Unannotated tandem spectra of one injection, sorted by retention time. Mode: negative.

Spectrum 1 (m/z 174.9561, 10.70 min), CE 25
146.9610 100%
118.9659 34%
174.9566 13%
156.8276 12%
109.1220 11%
94.0444 11%
109.1263 10%
64.9365 10%

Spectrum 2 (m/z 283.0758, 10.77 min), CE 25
202.0788 100%
182.0280 33%
202.1011 10%
202.1074 5%
202.0441 5%
201.0713 3%
202.8879 2%

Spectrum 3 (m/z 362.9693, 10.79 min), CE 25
202.0788 100%
168.9893 12%
202.1010 10%
318.9799 10%
202.0504 6%
118.9923 5%
202.1075 4%
202.8884 4%

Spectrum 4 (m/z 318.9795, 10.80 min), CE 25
202.0788 100%
168.9893 40%
318.9798 36%
118.9923 18%
202.1009 12%
202.1075 4%
202.1137 4%
202.8867 2%

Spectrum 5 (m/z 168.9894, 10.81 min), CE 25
168.9893 100%
118.4375 5%
92.3632 5%
159.9676 4%
77.6111 4%
124.2508 4%
60.6180 4%
63.6579 4%
106.4199 4%
97.5163 4%

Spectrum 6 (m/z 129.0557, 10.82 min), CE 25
129.0555 100%
85.0290 30%
112.4098 27%
74.2470 26%
90.1394 25%
51.8723 22%
118.5540 22%

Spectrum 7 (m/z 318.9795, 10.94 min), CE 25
202.0788 100%
168.9894 51%
318.9795 37%
118.9924 22%
202.1012 10%
202.0498 6%
202.0444 6%
202.1074 4%
202.1194 2%

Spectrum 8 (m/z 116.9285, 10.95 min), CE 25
116.9282 100%
99.9255 43%
73.0290 14%
59.0134 2%
99.0084 1%

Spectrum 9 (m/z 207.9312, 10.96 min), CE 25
202.0788 100%
101.9406 9%
202.1010 8%
145.9306 6%
202.1076 5%
202.8863 4%
117.9356 4%
150.9410 3%
106.9436 2%
162.9822 2%

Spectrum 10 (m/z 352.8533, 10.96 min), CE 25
202.0788 100%
202.1011 9%
146.9386 6%
202.1079 5%
102.9485 4%
202.8858 4%
174.8786 4%
280.8700 3%
218.8690 2%

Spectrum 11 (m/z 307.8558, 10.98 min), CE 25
202.0788 100%
202.1011 9%
202.1075 5%
217.8607 3%
189.8656 3%
202.8882 2%

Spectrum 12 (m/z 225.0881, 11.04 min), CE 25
202.0788 100%
202.1011 10%
181.0983 7%
225.0883 6%
82.0294 4%
202.8876 3%
135.9019 2%

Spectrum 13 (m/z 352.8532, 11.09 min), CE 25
202.0788 100%
202.1010 9%
146.9385 5%
102.9485 5%
202.1075 4%
218.8685 3%
174.8787 3%
202.8884 2%

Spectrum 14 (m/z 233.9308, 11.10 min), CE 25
202.0788 100%
202.1011 10%
143.9351 5%
202.0380 4%
202.1075 4%
99.9454 4%
202.1128 3%

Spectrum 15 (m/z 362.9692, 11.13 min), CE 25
202.0788 100%
168.9893 19%
318.9799 15%
202.1011 10%
202.0499 9%
118.9923 6%
202.0368 4%
202.1144 3%
202.8885 3%

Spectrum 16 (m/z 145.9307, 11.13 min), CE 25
101.0607 100%
83.0500 66%
89.0174 38%
56.0675 36%
56.9715 36%
110.8859 34%

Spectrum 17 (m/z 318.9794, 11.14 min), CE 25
202.0788 100%
168.9893 47%
318.9799 37%
118.9923 19%
202.1008 11%
202.1074 5%
202.1137 3%

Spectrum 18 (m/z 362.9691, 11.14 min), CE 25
202.0788 100%
168.9893 14%
202.1012 11%
318.9800 10%
118.9923 4%
202.1137 3%
202.8869 3%

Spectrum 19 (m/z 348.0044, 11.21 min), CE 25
202.0788 100%
202.1010 10%
145.9307 8%
202.0434 5%
259.0180 5%
101.9406 4%
202.1080 4%
303.0075 3%
202.8866 2%

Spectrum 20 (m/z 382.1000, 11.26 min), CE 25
202.0788 100%
202.1011 10%
202.0498 9%
206.0684 6%
382.1005 5%
134.0470 4%
202.0445 4%
115.0036 2%

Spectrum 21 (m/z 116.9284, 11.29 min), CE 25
116.9282 100%
99.9255 52%
73.0291 19%
99.0086 2%
59.0134 2%
63.0863 1%

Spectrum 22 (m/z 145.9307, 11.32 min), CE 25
101.0604 100%
83.0498 93%
52.4017 34%
130.6182 33%
103.1902 32%
123.4313 30%
81.1466 28%
77.3963 26%

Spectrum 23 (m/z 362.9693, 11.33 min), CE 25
202.0788 100%
168.9893 19%
318.9801 14%
202.1010 10%
118.9923 6%
202.1074 4%
202.1136 2%

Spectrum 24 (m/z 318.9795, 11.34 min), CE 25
202.0788 100%
168.9893 55%
318.9799 41%
118.9923 23%
202.1011 10%
202.0504 8%
202.1075 4%
202.0388 4%
202.1129 2%

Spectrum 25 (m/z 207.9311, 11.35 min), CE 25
202.0788 100%
202.1010 9%
101.9406 9%
117.9356 7%
145.9308 7%
202.0504 7%
202.0383 4%
202.1137 3%
106.9435 3%
202.8876 3%

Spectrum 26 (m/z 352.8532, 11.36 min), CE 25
202.0788 100%
202.1011 10%
146.9385 6%
174.8785 3%
218.8685 3%
102.9486 3%
202.1138 3%

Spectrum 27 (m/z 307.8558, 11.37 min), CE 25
202.0788 100%
202.1013 10%
217.8605 4%
202.1143 4%
202.1072 4%
189.8658 2%

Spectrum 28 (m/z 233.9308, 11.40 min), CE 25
202.0788 100%
202.1010 9%
202.0498 9%
143.9353 5%
99.9453 4%
202.1138 3%
202.8878 3%

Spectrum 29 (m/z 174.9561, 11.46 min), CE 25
146.9610 100%
118.9660 46%
150.9365 16%
150.9154 13%
129.1720 10%
104.9566 9%

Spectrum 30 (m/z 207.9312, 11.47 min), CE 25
202.0788 100%
202.1012 11%
145.9307 9%
101.9407 8%
117.9356 4%
202.1139 3%
87.9252 2%
202.8868 2%
88.9327 2%

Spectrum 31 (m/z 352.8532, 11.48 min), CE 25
202.0788 100%
202.1012 10%
146.9384 7%
102.9485 6%
218.8687 5%
202.1074 4%
190.9283 2%
202.8873 2%
174.8788 2%

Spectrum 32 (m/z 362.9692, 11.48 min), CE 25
202.0788 100%
318.9799 20%
168.9893 18%
202.1011 11%
202.0434 7%
118.9923 6%
202.1078 5%
201.0710 3%

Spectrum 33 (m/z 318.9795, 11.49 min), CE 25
202.0788 100%
168.9893 54%
318.9797 35%
118.9923 23%
202.1009 12%
202.1075 6%

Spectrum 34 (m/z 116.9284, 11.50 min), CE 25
116.9282 100%
99.9255 48%
73.0291 17%
59.0135 2%
99.0085 1%
54.9661 1%
60.0258 1%

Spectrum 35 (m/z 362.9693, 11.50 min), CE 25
202.0788 100%
168.9893 12%
202.1012 11%
318.9801 10%
118.9923 5%
202.1074 5%

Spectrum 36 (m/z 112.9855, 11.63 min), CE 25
68.9953 100%
112.9853 6%
65.4911 5%
75.7835 5%
69.0342 5%
65.3922 5%
89.4863 4%

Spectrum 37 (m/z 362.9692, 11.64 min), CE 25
202.0788 100%
168.9893 17%
318.9800 14%
202.1012 10%
202.0502 8%
202.1142 5%
118.9924 4%
202.8875 4%
202.1075 3%

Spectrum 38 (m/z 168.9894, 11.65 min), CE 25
168.9893 100%
84.0305 3%
90.9397 3%
128.9114 3%

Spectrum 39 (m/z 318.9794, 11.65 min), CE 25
202.0788 100%
168.9893 56%
318.9798 36%
118.9924 23%
202.1012 12%
202.8886 4%
202.1136 4%

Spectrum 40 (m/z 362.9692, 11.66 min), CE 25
202.0788 100%
168.9893 11%
318.9800 11%
202.1011 10%
202.0502 8%
118.9923 5%
202.1074 4%
202.1137 4%
202.8897 3%
201.0708 2%

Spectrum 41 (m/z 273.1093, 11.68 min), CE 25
202.0788 100%
202.1010 11%
157.0981 10%
202.0501 9%
273.1094 8%
202.1135 4%
158.0822 4%
202.1075 3%
115.0035 3%
115.0872 3%

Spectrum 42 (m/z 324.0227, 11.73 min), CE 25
202.0788 100%
324.0233 21%
202.1011 10%
202.0504 7%
306.0128 4%
202.1138 3%
263.0075 3%
219.9877 2%

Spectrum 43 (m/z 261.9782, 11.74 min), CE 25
202.0788 100%
145.9306 17%
101.9406 16%
202.1011 10%
202.0505 6%
202.0442 5%
202.1075 4%
173.8711 3%
150.9359 3%

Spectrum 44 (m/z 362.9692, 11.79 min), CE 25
202.0788 100%
168.9893 15%
318.9801 11%
202.1010 10%
202.0433 7%
118.9922 6%
202.1078 5%

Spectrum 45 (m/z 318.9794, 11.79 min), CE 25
202.0788 100%
168.9893 55%
318.9798 47%
118.9923 21%
202.1011 12%
202.1076 7%
202.8864 3%

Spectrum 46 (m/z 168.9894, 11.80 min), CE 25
168.9893 100%
79.9560 4%
143.0819 3%
56.9406 3%

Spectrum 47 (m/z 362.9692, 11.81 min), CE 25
202.0788 100%
168.9893 11%
202.1011 10%
202.0500 10%
318.9800 8%
118.9923 4%
202.1137 4%

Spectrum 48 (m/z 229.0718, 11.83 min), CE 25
202.0788 100%
202.1010 11%
59.0135 4%
202.1075 3%

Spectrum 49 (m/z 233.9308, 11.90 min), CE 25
202.0788 100%
202.1013 10%
143.9352 6%
202.1073 6%
202.0441 6%
99.9453 4%
202.8890 4%
202.1197 3%
150.9394 2%

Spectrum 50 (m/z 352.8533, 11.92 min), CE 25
202.0788 100%
202.1011 10%
146.9384 6%
202.0505 6%
202.1078 5%
174.8786 4%
102.9484 4%
218.8689 4%
202.8882 3%
150.9402 2%

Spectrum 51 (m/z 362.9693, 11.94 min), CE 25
202.0788 100%
318.9801 12%
168.9893 11%
202.1010 10%
202.0501 8%
118.9923 4%
202.1075 4%
202.1135 4%
202.8875 2%
201.0706 2%

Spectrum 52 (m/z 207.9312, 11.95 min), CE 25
202.0788 100%
202.1011 10%
101.9407 9%
202.0501 6%
145.9306 6%
202.0447 5%
117.9356 5%
202.1074 5%
179.9358 3%
162.9824 3%

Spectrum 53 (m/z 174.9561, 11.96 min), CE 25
146.9610 100%
118.9661 48%
150.9349 21%
150.9434 16%
174.9557 14%
150.9188 12%
79.1112 12%
134.0614 11%
133.9610 11%
122.9650 11%

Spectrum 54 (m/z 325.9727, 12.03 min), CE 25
202.0788 100%
145.9306 15%
101.9407 12%
202.1012 10%
202.0442 5%
202.1074 4%
150.9361 3%
201.9746 2%

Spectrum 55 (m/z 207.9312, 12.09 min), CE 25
202.0788 100%
202.1010 10%
202.0505 10%
101.9407 9%
145.9305 7%
202.0383 4%
117.9356 4%
202.1134 3%
202.1076 3%
107.0497 3%

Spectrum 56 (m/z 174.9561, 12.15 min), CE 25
146.9611 100%
118.9660 35%
150.9424 12%
174.9567 11%
150.9361 11%
113.9098 8%
137.9646 8%
153.1701 8%
140.9249 8%
65.9503 8%

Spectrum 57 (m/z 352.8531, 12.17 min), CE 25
202.0788 100%
202.1011 10%
146.9385 7%
202.0500 6%
202.0442 5%
102.9485 5%
174.8788 4%
202.1075 4%
190.9285 3%
202.8870 3%

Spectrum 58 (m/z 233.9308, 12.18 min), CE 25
202.0788 100%
202.1012 10%
99.9453 6%
143.9352 5%
202.1139 3%
150.9402 2%

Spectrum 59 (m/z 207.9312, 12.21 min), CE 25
202.0788 100%
202.1011 10%
101.9406 8%
145.9305 8%
117.9356 4%
202.1075 4%
202.8871 4%
150.9356 3%
87.9252 2%
73.9456 2%

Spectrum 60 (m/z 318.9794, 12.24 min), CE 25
202.0788 100%
168.9893 48%
318.9797 42%
118.9923 19%
202.1009 10%
202.1139 3%
201.0709 2%

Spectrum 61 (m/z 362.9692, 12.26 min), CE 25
202.0788 100%
168.9893 21%
318.9800 18%
202.1012 10%
118.9923 5%
202.1074 5%
202.0441 5%

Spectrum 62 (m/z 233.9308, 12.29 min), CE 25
202.0788 100%
202.1012 10%
202.0504 7%
99.9453 7%
143.9353 6%
202.0383 4%
202.1131 4%

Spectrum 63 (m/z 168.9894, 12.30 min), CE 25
168.9893 100%
54.6757 3%
53.3481 3%
133.7754 3%
104.8504 3%
110.6221 3%
84.6715 3%
161.2873 3%
70.4966 3%
94.8641 3%

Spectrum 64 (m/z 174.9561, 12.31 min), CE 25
146.9610 100%
118.9660 48%
171.2002 10%
143.1504 10%
60.9399 9%

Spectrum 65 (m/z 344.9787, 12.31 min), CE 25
202.0788 100%
202.1013 9%
202.0505 6%
202.1134 4%
202.8871 4%
202.1075 4%
202.0388 3%

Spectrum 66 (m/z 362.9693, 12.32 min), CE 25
202.0788 100%
168.9894 14%
318.9800 13%
202.1012 10%
118.9923 5%
202.8881 5%
202.0379 3%
202.1136 3%

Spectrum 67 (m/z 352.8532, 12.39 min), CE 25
202.0788 100%
202.1012 12%
146.9385 9%
202.0435 8%
102.9485 7%
202.0500 5%
202.1074 5%
218.8687 4%
174.8784 4%
190.9287 3%

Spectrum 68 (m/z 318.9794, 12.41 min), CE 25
202.0788 100%
168.9893 53%
318.9798 43%
118.9923 21%
202.1012 11%
202.1073 5%
202.1139 3%

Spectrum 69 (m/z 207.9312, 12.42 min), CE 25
202.0788 100%
101.9406 12%
145.9306 11%
202.1012 10%
202.1074 6%
117.9357 5%
162.9826 3%
87.9250 3%
201.0715 3%
179.9365 3%

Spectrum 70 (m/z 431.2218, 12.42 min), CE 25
202.0788 100%
120.0123 9%
202.1009 9%
202.0435 6%
202.0505 6%
202.1078 4%
288.1281 3%

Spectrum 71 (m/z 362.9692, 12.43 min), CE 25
202.0788 100%
318.9800 23%
168.9893 21%
202.1012 9%
118.9923 7%
202.0500 7%
202.8877 3%
202.1138 3%

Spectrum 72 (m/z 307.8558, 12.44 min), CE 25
202.0788 100%
202.1011 9%
217.8607 5%
202.1137 3%
173.8706 2%
201.0712 2%
145.9309 2%

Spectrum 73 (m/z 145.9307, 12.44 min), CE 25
83.0498 100%
101.0605 93%
63.0059 39%
53.9410 37%
114.8982 32%
56.0759 30%
138.1455 30%

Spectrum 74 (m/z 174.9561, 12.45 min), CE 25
146.9611 100%
118.9659 52%
150.9357 16%
58.1859 11%
168.6942 9%
172.6327 9%
54.7635 9%
91.7306 9%

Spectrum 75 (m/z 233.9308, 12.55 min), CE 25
202.0788 100%
202.1011 11%
99.9453 7%
143.9354 6%
202.1074 5%

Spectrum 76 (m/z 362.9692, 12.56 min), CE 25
202.0788 100%
168.9893 22%
318.9799 15%
202.1010 11%
118.9923 6%
202.0435 6%
202.1074 4%
257.1300 4%

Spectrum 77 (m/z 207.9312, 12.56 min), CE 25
202.0788 100%
101.9407 12%
202.1013 11%
145.9307 9%
117.9354 7%
202.1075 4%
87.9250 3%
179.9358 2%

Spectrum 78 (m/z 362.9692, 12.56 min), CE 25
202.0788 100%
168.9893 15%
202.1013 10%
318.9800 10%
202.1073 5%
118.9923 4%
257.1300 4%
202.8881 4%

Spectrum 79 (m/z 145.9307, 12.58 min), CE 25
83.0499 100%
101.0605 96%
81.0344 41%
89.0667 41%
113.9399 40%
128.9429 39%

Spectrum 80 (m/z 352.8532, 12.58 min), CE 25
202.0788 100%
202.1011 11%
146.9384 9%
218.8686 6%
174.8786 6%
102.9485 5%
202.1079 5%
202.0430 3%
202.0388 3%
190.9285 3%

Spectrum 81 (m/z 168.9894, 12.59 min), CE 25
168.9894 100%
129.9831 3%
70.9168 3%
55.9510 3%

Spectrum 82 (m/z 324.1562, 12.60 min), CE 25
202.0788 100%
114.0558 18%
209.0932 10%
202.1011 9%
202.0498 8%
324.1567 7%
202.0447 4%
280.1671 3%

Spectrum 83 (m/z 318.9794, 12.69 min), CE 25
202.0788 100%
168.9893 59%
318.9796 43%
118.9923 23%
202.1011 11%
202.1075 7%
202.0434 5%
202.1199 3%
202.8881 2%

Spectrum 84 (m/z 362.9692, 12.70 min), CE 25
202.0788 100%
318.9798 22%
168.9893 18%
202.1012 10%
118.9923 7%
202.0500 6%
202.0439 6%
202.1074 5%
202.8862 2%

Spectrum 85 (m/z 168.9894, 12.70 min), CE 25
168.9893 100%
145.8310 3%
146.0785 3%
73.9473 3%
77.9722 3%

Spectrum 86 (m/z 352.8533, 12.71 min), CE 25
202.0788 100%
202.1010 10%
146.9385 9%
202.0433 5%
102.9484 5%
174.8786 5%
202.1079 5%
218.8685 4%
190.9288 3%
118.9433 2%

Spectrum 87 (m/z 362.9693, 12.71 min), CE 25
202.0788 100%
168.9893 14%
318.9800 13%
202.1012 11%
202.0434 5%
202.1078 5%
118.9923 5%

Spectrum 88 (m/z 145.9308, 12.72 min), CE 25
101.0605 100%
83.0499 57%
120.8316 36%
69.0561 32%

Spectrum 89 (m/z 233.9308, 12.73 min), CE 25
202.0788 100%
202.1010 10%
99.9453 7%
143.9352 5%
202.1075 5%
202.8867 3%
150.9344 3%
150.9410 2%

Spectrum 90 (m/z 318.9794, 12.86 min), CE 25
202.0788 100%
168.9893 54%
318.9796 42%
118.9924 19%
202.1010 11%
202.1074 5%
202.1139 2%
202.8884 2%

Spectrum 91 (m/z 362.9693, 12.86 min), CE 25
202.0788 100%
168.9893 20%
318.9800 17%
202.1011 11%
202.0504 7%
118.9923 5%
202.0442 5%
202.1075 5%
202.8872 3%
202.1196 2%

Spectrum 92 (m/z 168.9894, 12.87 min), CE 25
168.9893 100%
150.9385 5%
101.0674 4%
69.0407 3%
66.9562 3%

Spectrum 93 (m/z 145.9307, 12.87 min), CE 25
101.0606 100%
83.0498 74%
100.9331 46%
65.0145 35%
110.8579 29%

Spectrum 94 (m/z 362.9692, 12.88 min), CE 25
202.0788 100%
168.9893 14%
318.9802 12%
202.1012 9%
202.0500 7%
118.9923 5%
202.8861 4%
202.1145 3%

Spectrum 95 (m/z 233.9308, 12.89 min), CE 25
202.0788 100%
202.1011 8%
99.9453 7%
143.9351 7%
202.8854 4%
202.1136 3%

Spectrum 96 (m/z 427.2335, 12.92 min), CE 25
202.0788 100%
202.1012 12%
202.0502 9%
381.2287 8%
427.2340 6%
202.0382 4%
202.1078 4%
202.1135 3%
382.2310 2%

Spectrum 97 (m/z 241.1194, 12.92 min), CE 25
202.0788 100%
241.1196 11%
197.1295 10%
202.1012 10%
202.0501 8%
202.1073 4%
202.1134 3%
150.9357 2%
82.0295 2%

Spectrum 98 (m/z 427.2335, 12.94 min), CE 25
202.0788 100%
202.1012 9%
202.0500 6%
381.2284 5%
202.1074 4%
202.0444 4%
382.2321 2%
202.8867 2%
427.2341 2%

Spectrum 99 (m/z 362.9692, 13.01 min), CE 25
202.0788 100%
318.9800 25%
168.9893 24%
202.1012 10%
202.0500 8%
118.9923 7%
202.0387 4%
202.1136 3%
202.0424 2%
202.8864 2%

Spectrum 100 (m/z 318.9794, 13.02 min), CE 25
202.0788 100%
168.9894 53%
318.9798 45%
118.9923 22%
202.1012 12%
202.1077 5%
202.8871 4%
202.1133 4%

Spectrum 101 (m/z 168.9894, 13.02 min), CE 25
168.9893 100%
150.9399 7%
150.9485 4%
90.0738 4%
166.0827 4%
151.1580 4%
63.9555 4%

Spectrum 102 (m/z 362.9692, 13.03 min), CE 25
202.0788 100%
168.9893 15%
318.9799 14%
202.1010 9%
202.0504 6%
118.9922 4%
202.1074 4%
202.1136 3%

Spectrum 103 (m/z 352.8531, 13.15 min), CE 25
202.0788 100%
202.1012 10%
146.9385 9%
202.0497 6%
102.9485 5%
202.0446 5%
202.1073 4%
202.8874 3%
174.8786 3%
218.8686 2%

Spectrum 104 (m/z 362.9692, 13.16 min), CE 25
202.0788 100%
318.9800 23%
168.9893 20%
202.1012 9%
118.9922 9%
202.0501 7%
202.1136 3%

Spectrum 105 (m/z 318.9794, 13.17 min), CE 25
202.0788 100%
168.9893 55%
318.9798 47%
118.9923 25%
202.1007 10%
202.1081 6%
202.8872 2%
150.9388 2%
202.1125 2%

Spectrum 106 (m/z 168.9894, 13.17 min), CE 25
168.9893 100%
135.6764 3%
136.6074 3%
88.3956 3%
52.5635 3%
92.7216 3%
51.8016 3%
62.3961 3%

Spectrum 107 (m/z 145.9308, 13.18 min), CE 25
83.0498 100%
101.0606 95%
100.9334 53%

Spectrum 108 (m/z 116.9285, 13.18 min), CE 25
116.9282 100%
99.9255 47%
73.0291 14%
71.0498 2%
99.0085 1%
90.1207 1%

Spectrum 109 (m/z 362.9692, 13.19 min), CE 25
202.0788 100%
168.9893 16%
318.9799 15%
202.1010 9%
118.9922 7%
202.1077 5%

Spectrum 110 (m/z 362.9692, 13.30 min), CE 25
202.0788 100%
168.9893 22%
318.9799 22%
202.1012 9%
202.0505 7%
118.9923 6%
202.1137 3%
202.8876 2%

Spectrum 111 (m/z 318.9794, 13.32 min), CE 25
202.0788 100%
168.9893 65%
318.9798 48%
118.9923 26%
202.1011 11%
202.1074 6%
202.8882 2%
202.1197 2%

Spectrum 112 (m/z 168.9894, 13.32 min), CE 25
168.9893 100%
105.3888 4%
55.1006 3%
51.5719 3%
92.4302 3%
139.1602 3%
74.9265 3%

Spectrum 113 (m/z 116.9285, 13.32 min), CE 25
116.9282 100%
99.9255 48%
73.0291 16%
71.0499 2%
99.0086 1%

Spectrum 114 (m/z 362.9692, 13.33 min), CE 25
202.0788 100%
168.9893 17%
318.9800 14%
202.1011 10%
202.0503 6%
118.9924 5%
202.0442 5%
202.1073 4%
202.0320 3%

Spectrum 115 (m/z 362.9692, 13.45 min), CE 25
202.0788 100%
168.9893 23%
318.9799 16%
202.1010 9%
118.9923 8%
202.1077 4%
202.8878 3%

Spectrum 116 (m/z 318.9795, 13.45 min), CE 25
202.0788 100%
168.9893 56%
318.9798 50%
118.9923 20%
202.1010 11%
202.1075 6%
202.0437 6%
202.1197 3%

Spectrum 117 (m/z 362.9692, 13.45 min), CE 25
202.0788 100%
168.9894 16%
318.9798 14%
202.1010 10%
202.0501 8%
118.9923 6%
202.0442 4%
202.1074 4%
202.8881 3%

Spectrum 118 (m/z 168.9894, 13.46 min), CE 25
168.9893 100%
101.2636 3%
88.8263 3%
62.9881 3%
160.4657 3%
87.5317 3%
114.3969 3%
51.0799 2%
63.4025 2%
85.5139 2%

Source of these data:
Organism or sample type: Homo sapiens
MS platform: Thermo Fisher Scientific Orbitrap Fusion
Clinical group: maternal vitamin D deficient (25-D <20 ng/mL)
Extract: methanol
Material: infant stool
Sample: chromatography: Reversed phase; Phenomenex Luna C18 (100 mm x 1 mm, 3-micron, 100 angstrom Pore); vitamin d status: Low; sample source: Infant Stool MS Ionization
Study: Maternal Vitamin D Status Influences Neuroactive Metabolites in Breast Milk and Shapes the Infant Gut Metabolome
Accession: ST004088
